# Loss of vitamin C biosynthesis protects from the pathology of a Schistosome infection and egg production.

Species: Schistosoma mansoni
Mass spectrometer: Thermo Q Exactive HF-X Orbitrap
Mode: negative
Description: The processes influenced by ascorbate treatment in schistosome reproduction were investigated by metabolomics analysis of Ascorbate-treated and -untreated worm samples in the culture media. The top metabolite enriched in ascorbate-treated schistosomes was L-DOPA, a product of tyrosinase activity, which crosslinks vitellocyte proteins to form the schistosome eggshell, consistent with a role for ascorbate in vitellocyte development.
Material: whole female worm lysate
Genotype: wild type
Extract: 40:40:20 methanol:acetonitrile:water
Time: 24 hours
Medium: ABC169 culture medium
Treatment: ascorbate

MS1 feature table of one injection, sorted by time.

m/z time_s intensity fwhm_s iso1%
326.111 504 3.2e5 27 -
547.121 504 3.0e5 9 33
96.009 504 1.9e5 35 -
119.059 504 1.6e5 108 -
255.225 504 1.2e5 9 -
236.015 504 1.2e5 9 -
89.040 504 1.1e5 17 -
119.033 504 1.0e5 10 -
636.200 505 6.5e5 8 30
210.932 505 3.2e5 14 -
194.906 505 2.0e5 18 -
179.014 505 1.8e5 32 -
429.058 505 1.4e5 10 -
248.024 505 1.3e5 11 -
158.970 505 1.1e5 33 -
309.171 505 9.8e4 19 -
173.957 506 1.3e5 23 -
291.084 506 1.3e5 9 -
271.105 506 1.1e5 16 -
257.078 508 2.2e6 9 10
208.935 508 7.4e5 14 -
154.947 508 2.8e5 25 -
472.159 508 2.7e5 13 -
202.036 508 1.4e5 10 -
499.204 508 1.0e5 11 -
215.033 509 2.1e6 3 -
557.080 509 1.1e5 10 -
137.004 509 9.1e4 6 -
218.067 510 1.4e6 9 8
185.057 510 3.8e5 10 -
260.999 510 1.8e5 13 -
326.049 510 1.4e5 7 -
760.264 510 1.4e5 13 -
537.108 510 1.3e5 8 -
296.038 510 1.3e5 16 -
379.628 510 9.1e4 10 -
239.017 511 2.6e6 9 6
329.031 511 1.2e6 10 8
191.020 511 6.8e5 70 -
88.042 511 6.2e5 14 -
164.012 511 4.7e5 9 -
450.173 511 3.5e5 8 -
174.041 512 6.4e5 16 -
266.940 512 4.6e5 7 -
357.104 512 2.2e5 18 -
247.094 513 2.0e6 9 14
188.963 513 1.6e6 7 -
615.155 513 9.1e5 10 26
361.007 513 8.7e5 16 -
374.157 513 5.0e5 9 25
165.015 513 4.3e5 6 -
88.040 513 3.6e5 17 -
165.022 513 3.1e5 3 -
360.011 513 3.0e5 8 -
192.988 513 2.9e5 7 -
283.105 513 2.7e5 8 -
165.057 513 2.5e5 6 -
225.407 513 2.4e5 6 -
325.185 513 2.4e5 24 -
282.157 513 1.9e5 9 -
78.946 513 1.2e5 5 -
209.030 513 1.1e5 24 -
259.141 513 1.0e5 8 -
121.032 514 6.4e5 3 -
311.169 514 2.7e5 54 -
173.093 514 2.1e5 7 -
470.143 514 1.9e5 8 -
690.215 514 1.8e5 11 -
116.928 514 1.4e5 10 -
165.040 514 1.2e5 9 -
136.048 514 1.2e5 21 -
156.994 514 1.1e5 10 -
126.031 514 1.0e5 19 -
147.030 516 1.2e6 31 -
134.036 516 8.7e5 29 -
161.048 516 5.5e5 6 -
239.084 516 5.0e5 6 -
215.067 516 3.1e5 11 -
199.072 516 2.4e5 10 -
99.045 516 2.3e5 9 -
239.066 516 2.3e5 11 -
282.034 517 9.4e5 10 -
547.168 517 8.9e5 8 16
145.051 517 3.9e5 10 -
384.123 517 3.5e5 21 -
334.126 517 3.1e5 11 -
242.052 517 2.6e5 10 -
205.053 517 2.5e5 11 -
308.099 517 2.2e5 15 -
206.058 517 1.7e5 9 -
77.871 517 1.7e5 10 -
178.051 517 1.7e5 9 -
188.056 517 1.7e5 8 -
300.492 517 1.6e5 13 -
265.019 517 1.4e5 11 -
278.981 517 1.3e5 8 -
77.814 517 1.2e5 10 -
300.049 518 2.6e6 8 10
179.100 518 2.2e6 5 7
179.011 518 2.2e6 5 7
